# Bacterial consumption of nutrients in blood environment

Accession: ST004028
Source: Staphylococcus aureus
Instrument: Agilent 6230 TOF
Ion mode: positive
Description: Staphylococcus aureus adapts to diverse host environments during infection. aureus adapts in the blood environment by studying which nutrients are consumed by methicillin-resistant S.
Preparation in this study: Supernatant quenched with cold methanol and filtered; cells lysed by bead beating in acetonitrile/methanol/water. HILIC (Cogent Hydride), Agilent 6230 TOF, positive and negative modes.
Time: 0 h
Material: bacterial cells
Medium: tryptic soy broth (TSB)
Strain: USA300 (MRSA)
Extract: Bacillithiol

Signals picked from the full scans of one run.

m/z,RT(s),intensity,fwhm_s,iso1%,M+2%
527.853,92,1.2e4,6,-,-
259.189,92,1.1e4,4,-,-
565.367,92,1.1e4,46,-,-
648.453,93,3.4e4,6,-,-
199.111,93,3.2e4,4,-,-
309.117,93,2.8e4,10,-,-
523.341,93,2.2e4,6,-,-
237.161,93,1.9e4,7,-,-
322.188,93,1.9e4,89,-,-
365.181,93,1.7e4,12,-,-
624.342,93,1.7e4,267,-,-
462.217,93,1.7e4,222,-,-
408.327,93,1.6e4,12,-,-
869.194,93,1.6e4,96,-,-
658.512,93,1.5e4,264,-,-
296.146,93,1.5e4,18,-,-
381.209,93,1.4e4,24,-,-
556.280,93,1.4e4,230,-,-
397.226,93,1.4e4,34,-,-
580.328,93,1.3e4,213,-,-
587.278,93,1.3e4,175,-,-
524.373,93,1.2e4,11,-,-
578.392,93,1.1e4,322,-,-
412.191,93,1.1e4,225,-,-
496.420,93,1.1e4,321,-,-
450.300,93,1.0e4,79,-,-
426.215,93,1.0e4,19,-,-
658.404,94,3.5e4,4,-,-
255.099,94,2.6e4,8,-,-
287.165,94,2.1e4,5,-,-
539.371,94,2.1e4,11,-,-
679.337,94,2.1e4,4,-,-
317.272,94,1.8e4,4,-,-
312.125,94,1.5e4,15,-,-
195.144,94,1.4e4,7,-,-
88.039,94,1.3e4,18,-,-
867.195,94,1.0e4,116,-,-
579.357,94,9.5e3,18,-,-
238.084,95,3.5e4,6,-,-
304.156,95,2.9e4,6,-,-
176.087,95,2.1e4,6,-,-
649.347,95,1.7e4,4,-,-
468.121,95,1.7e4,18,-,-
813.131,95,1.3e4,116,-,-
235.147,95,1.2e4,19,-,-
201.096,96,2.2e4,6,-,-
260.160,96,1.0e4,17,-,-
460.302,96,8.2e3,18,-,-
245.138,97,2.0e4,15,-,-
798.333,97,1.5e4,17,-,-
308.131,97,1.1e4,11,-,-
702.536,97,9.9e3,186,-,-
115.092,98,2.2e4,17,-,-
255.173,98,1.7e4,15,-,-
481.428,98,1.1e4,24,-,-
281.133,98,9.9e3,4,-,-
616.469,98,9.4e3,4,-,-
311.134,99,1.5e4,4,-,-
167.127,99,1.4e4,4,-,-
466.335,99,9.3e3,23,-,-
590.447,99,9.1e3,90,-,-
670.204,100,8.7e3,197,-,-
571.467,100,8.1e3,11,-,-
302.177,101,1.5e4,6,-,-
228.135,101,1.4e4,17,-,-
540.331,101,1.2e4,296,-,-
234.147,101,1.0e4,7,-,-
765.486,101,9.9e3,5,-,-
679.451,101,8.3e3,132,-,-
330.187,101,8.3e3,9,-,-
672.204,101,7.0e3,30,-,-
439.149,102,3.5e4,5,-,-
400.152,102,1.1e4,4,-,-
360.239,102,9.2e3,8,-,-
527.435,102,8.7e3,55,-,-
501.367,102,8.4e3,21,-,-
448.258,103,2.1e4,390,-,-
319.243,103,1.3e4,35,-,-
212.147,103,1.1e4,6,-,-
882.352,103,7.9e3,11,-,-
158.114,103,7.8e3,8,-,-
385.161,104,1.5e4,12,-,-
881.338,104,1.4e4,9,-,-
459.316,104,9.5e3,18,-,-
660.493,104,7.2e3,4,-,-
538.390,105,3.4e4,14,-,-
304.155,105,3.2e4,6,-,-
123.086,105,2.6e4,19,-,-
231.120,105,1.9e4,9,-,-
219.041,105,1.1e4,6,-,-
407.337,105,1.0e4,7,-,-
665.444,105,8.8e3,196,-,-
72.045,105,7.8e3,8,-,-
333.304,105,7.3e3,90,-,-
157.129,105,7.2e3,8,-,-
477.201,106,3.2e4,8,-,-
238.085,106,1.7e4,6,-,-
244.193,106,1.0e4,12,-,-
388.261,106,8.9e3,22,-,-
158.047,107,2.9e4,8,-,-
155.118,107,2.2e4,6,-,-
201.094,107,2.0e4,5,-,-
776.348,107,1.4e4,18,51,-
369.252,107,1.2e4,6,-,-
176.143,107,9.6e3,243,-,-
263.184,107,7.8e3,26,-,-
311.134,108,1.2e4,5,-,-
229.135,108,9.0e3,6,-,-
387.194,108,8.7e3,6,-,-
275.132,108,8.0e3,4,-,-
204.091,109,2.5e4,19,-,-
270.104,109,2.3e4,4,-,-
249.124,109,1.2e4,4,-,-
452.373,109,9.5e3,5,-,-
425.191,109,8.1e3,7,-,-
598.277,109,8.0e3,25,-,-
694.721,109,6.9e3,5,-,-
228.137,110,1.3e4,9,-,-
215.070,110,1.2e4,20,-,-
667.692,110,7.9e3,126,-,-
408.343,111,1.2e4,15,-,-
479.298,111,1.1e4,27,-,-
341.265,111,8.5e3,12,-,-
144.107,112,2.4e4,5,-,-
281.153,112,1.1e4,8,-,-
467.124,112,1.1e4,30,-,-
127.086,112,9.0e3,4,-,-
393.211,112,7.3e3,10,-,-
541.332,112,7.2e3,18,-,-
490.379,112,7.2e3,8,-,-
318.242,113,3.3e4,9,-,-
172.063,113,1.5e4,8,-,-
253.112,113,1.3e4,4,-,-
234.149,113,1.2e4,5,-,-
400.151,113,1.2e4,5,-,-
72.045,113,8.6e3,31,-,-
149.117,114,1.6e4,7,-,-
350.152,114,8.2e3,8,-,-
109.076,115,2.7e4,6,-,-
421.235,115,1.1e4,12,-,-
230.176,115,7.3e3,11,-,-
218.155,116,2.5e4,30,-,-
231.124,116,2.2e4,5,-,-
169.100,116,1.8e4,4,-,-
304.158,116,1.5e4,11,-,-
712.393,116,1.2e4,362,-,-
356.146,116,1.1e4,22,-,-
209.158,116,1.1e4,21,-,-
220.083,116,8.9e3,5,-,-
469.114,116,8.5e3,203,-,-
327.144,116,8.5e3,5,-,-
492.304,116,8.2e3,21,-,-
361.233,116,7.9e3,16,-,-
677.339,116,7.4e3,110,-,-
339.123,117,1.4e4,24,-,-
458.369,117,1.3e4,6,-,-
265.100,117,1.2e4,5,-,-
459.326,117,9.7e3,9,-,-
168.125,118,2.8e4,9,-,-
266.096,118,2.6e4,12,-,-
151.101,118,2.5e4,9,-,-
280.165,118,1.3e4,20,-,-
614.141,118,1.1e4,195,-,-
478.208,118,1.1e4,18,-,-
377.209,118,8.2e3,6,-,-
510.461,118,8.1e3,56,-,-
482.408,119,2.6e4,332,-,-
242.150,119,1.1e4,15,-,-
701.343,119,1.1e4,47,-,-
524.380,119,1.0e4,145,-,-
296.142,119,1.0e4,4,-,-
719.358,119,8.5e3,123,-,-
679.258,119,8.1e3,5,-,-
403.223,119,7.4e3,27,-,-
399.127,120,2.4e4,188,-,-
644.550,120,9.8e3,11,-,-
264.134,120,9.2e3,6,-,-
90.062,120,7.4e3,6,-,-
141.103,121,2.5e4,10,-,-
539.367,121,1.5e4,103,-,-
520.345,121,1.4e4,296,-,-
408.337,121,1.2e4,27,-,-
407.335,121,1.1e4,16,-,-
519.348,121,1.1e4,27,-,-
332.102,121,9.9e3,4,-,-
388.257,121,9.1e3,28,-,-
265.152,121,9.0e3,16,-,-
318.227,121,7.9e3,7,-,-
361.130,122,2.1e4,7,-,-
309.125,122,1.7e4,7,-,-
336.076,122,1.6e4,6,-,-
199.112,122,1.4e4,4,-,-
600.429,122,1.4e4,4,-,-
468.394,122,1.3e4,150,-,-
339.208,122,1.2e4,24,-,-
623.392,122,1.0e4,7,-,-
584.473,122,7.2e3,47,-,-
144.106,123,3.1e4,5,-,-
123.083,123,2.8e4,4,-,-
379.199,123,2.6e4,181,-,-
284.105,123,1.5e4,15,-,-
273.058,123,1.3e4,5,-,-
127.086,123,1.2e4,6,-,-
152.066,123,1.2e4,16,-,-
174.133,123,1.0e4,7,-,-
519.261,123,9.2e3,7,-,-
434.306,123,7.4e3,9,-,-
601.445,123,6.9e3,7,-,-
349.179,124,1.7e4,6,-,-
392.290,124,9.4e3,23,-,-
616.137,124,8.3e3,182,-,-
155.097,124,7.9e3,7,-,-
357.178,124,7.0e3,6,-,-
325.230,125,3.1e4,9,-,-
342.333,125,1.5e4,35,-,-
236.096,125,1.3e4,5,-,-
483.275,125,1.0e4,16,-,-
421.241,125,1.0e4,256,-,-
220.028,126,1.6e4,15,-,-
241.105,126,9.0e3,13,-,-
479.299,127,9.2e3,39,-,-
261.057,127,9.1e3,24,-,-
403.229,127,7.7e3,19,-,-
413.297,128,1.2e4,5,-,-
293.178,128,1.1e4,28,-,-
369.261,128,9.8e3,5,-,-
459.317,128,8.8e3,14,-,-
197.146,128,8.6e3,21,-,-
381.210,128,8.3e3,9,-,-
230.178,128,7.9e3,26,-,-
305.247,128,7.2e3,29,-,-
526.434,129,2.4e4,329,-,-
372.258,129,1.2e4,10,-,-
140.079,129,9.7e3,34,-,-
296.146,129,8.8e3,12,-,-
380.207,129,7.0e3,20,-,-
509.459,130,2.1e4,61,-,-
159.157,130,1.6e4,176,-,-
426.217,130,9.7e3,49,-,-
185.099,130,9.6e3,8,-,-
284.109,130,9.2e3,6,-,-
208.070,131,1.3e4,5,-,-
300.112,131,1.2e4,6,-,-
90.085,131,1.1e4,13,-,-
698.500,131,9.5e3,52,-,-
554.383,131,9.1e3,32,-,-
136.115,131,9.0e3,10,-,-
565.367,131,8.7e3,130,-,-
157.134,131,8.1e3,23,-,-
159.114,131,7.4e3,15,-,-
823.300,132,1.8e4,56,-,-
230.049,132,1.8e4,8,-,-
657.279,132,1.0e4,21,-,-
151.107,132,9.8e3,8,-,-
826.601,132,9.0e3,5,-,-
575.282,132,7.9e3,5,-,-
524.478,133,2.8e4,78,23,-
302.126,133,2.6e4,9,-,-
186.063,133,2.3e4,32,-,-
703.455,133,1.6e4,61,-,-
375.124,133,1.3e4,18,-,-
302.043,133,1.1e4,25,-,-
260.059,133,9.9e3,4,-,-
758.487,133,9.5e3,5,-,-
679.258,133,8.6e3,7,-,-
746.554,133,8.0e3,48,-,-
704.468,133,7.1e3,18,-,-
123.095,134,2.8e4,50,-,-
258.111,134,2.6e4,5,-,-
280.096,134,1.6e4,4,-,-
408.332,134,1.4e4,23,-,-
138.041,134,8.4e3,30,-,-
264.196,134,7.4e3,10,-,-
703.541,134,7.3e3,45,-,-
600.432,135,1.4e4,6,-,-
369.244,135,1.1e4,15,-,-
540.442,135,1.0e4,41,-,-
636.425,135,7.4e3,42,-,-
518.262,136,3.1e4,9,37,-
167.083,136,2.1e4,6,-,-
145.099,136,1.7e4,8,-,-
497.286,136,1.2e4,34,-,-
713.516,136,1.1e4,76,-,-
407.331,136,1.0e4,22,-,-
601.458,136,7.9e3,13,-,-
212.107,137,1.4e4,4,-,-
472.124,137,1.1e4,14,-,-
403.222,137,8.1e3,8,-,-
397.219,138,2.6e4,11,30,-
310.119,138,1.6e4,29,-,-
273.056,138,1.6e4,5,-,-
419.195,138,1.5e4,10,-,-
235.095,138,1.2e4,5,-,-
296.141,138,9.8e3,26,-,-
392.293,138,9.3e3,17,-,-
364.326,138,7.7e3,7,-,-
434.313,138,7.4e3,14,-,-
387.150,140,9.8e3,14,-,-
466.334,140,9.2e3,5,-,-
377.204,140,8.0e3,9,-,-
349.150,141,2.7e4,32,-,-
681.483,141,1.3e4,215,-,-
575.413,141,1.1e4,48,-,-
235.143,141,1.0e4,23,-,-
144.117,141,9.7e3,55,-,-
236.124,141,8.0e3,7,-,-
394.241,142,3.1e4,12,-,-
218.157,142,2.4e4,138,-,-
533.438,142,1.4e4,5,-,-
300.205,142,1.4e4,61,-,-
372.261,142,1.3e4,7,-,-
174.142,142,1.1e4,14,-,-
701.340,142,1.1e4,118,-,-
215.131,142,9.9e3,11,-,-
739.455,142,9.3e3,77,-,-
597.306,142,9.3e3,17,-,-
395.232,142,8.4e3,13,-,-
80.947,142,7.6e3,30,-,-
206.141,142,7.4e3,80,-,-
165.112,142,7.2e3,19,-,-
380.215,142,7.1e3,7,-,-
518.349,143,1.8e4,186,55,-
259.186,143,1.0e4,12,-,-
571.280,143,7.8e3,5,-,-
280.165,144,1.2e4,6,-,-
339.207,144,1.0e4,26,-,-
350.152,144,9.0e3,14,-,-
695.486,145,1.3e4,79,-,-
319.240,145,8.7e3,9,-,-
208.070,146,1.5e4,6,-,-
230.049,146,1.4e4,8,-,-
465.178,147,1.8e4,8,-,-
823.301,147,1.6e4,13,-,-
712.513,148,2.5e4,74,-,-
881.362,148,1.6e4,18,-,-
302.124,148,1.2e4,7,-,-
137.064,148,1.0e4,10,-,-
351.333,148,9.2e3,301,-,-
318.227,148,7.6e3,11,-,-
542.240,148,7.3e3,32,-,-
224.107,148,7.2e3,10,-,-
356.327,149,2.6e4,8,-,-
212.108,149,2.2e4,8,-,-
258.113,149,2.0e4,6,-,-
327.115,149,1.6e4,8,-,-
272.258,149,1.5e4,60,-,-
250.172,149,9.8e3,6,-,-
540.442,149,9.7e3,10,-,-
707.488,149,7.6e3,102,-,-
167.083,150,2.3e4,8,-,-
145.098,150,1.9e4,7,-,-
408.340,150,1.3e4,46,-,-
295.210,150,1.0e4,6,-,-
506.215,150,8.3e3,10,-,-
361.224,150,7.5e3,8,-,-
733.480,150,6.9e3,24,-,-
346.063,151,2.2e4,45,-,-
424.359,151,1.3e4,28,-,-
533.429,152,1.3e4,15,-,-
369.262,152,1.0e4,13,-,-
138.045,152,7.4e3,12,-,-
336.323,153,1.9e4,214,-,-
260.172,153,8.7e3,35,-,-
497.271,153,8.1e3,15,-,-
597.300,154,1.1e4,17,-,-
451.314,154,9.7e3,28,-,-
381.207,154,9.5e3,18,-,-
295.154,154,8.7e3,9,-,-
197.150,154,8.7e3,10,-,-
598.281,154,8.4e3,99,-,-
452.395,154,7.6e3,7,-,-
166.104,154,6.9e3,39,-,-
286.273,155,9.6e3,15,-,-
241.113,155,8.2e3,10,-,-
256.268,156,2.3e4,182,-,-
270.113,156,1.0e4,31,-,-
463.324,156,1.0e4,15,-,-
355.228,156,7.6e3,11,-,-
377.198,156,7.4e3,21,-,-
352.324,156,6.9e3,63,-,-
305.169,157,3.4e4,220,-,-
434.314,157,6.9e3,26,-,-
306.086,158,1.1e4,7,-,-
392.293,158,1.0e4,52,-,-
347.107,158,7.6e3,7,-,-
349.159,159,2.7e4,6,-,-
575.417,159,1.2e4,14,-,-
547.388,159,7.0e3,48,-,-
459.325,160,1.1e4,97,-,-
838.351,160,9.3e3,391,-,-
460.307,160,8.2e3,56,-,-
750.302,160,7.7e3,298,-,-
571.279,160,7.1e3,7,-,-
293.180,161,1.0e4,17,-,-
140.076,161,8.4e3,33,-,-
229.140,161,8.2e3,10,-,-
235.152,161,8.0e3,9,-,-
253.156,161,7.8e3,5,-,-
230.172,161,7.1e3,7,-,-
881.278,162,1.4e4,18,-,-
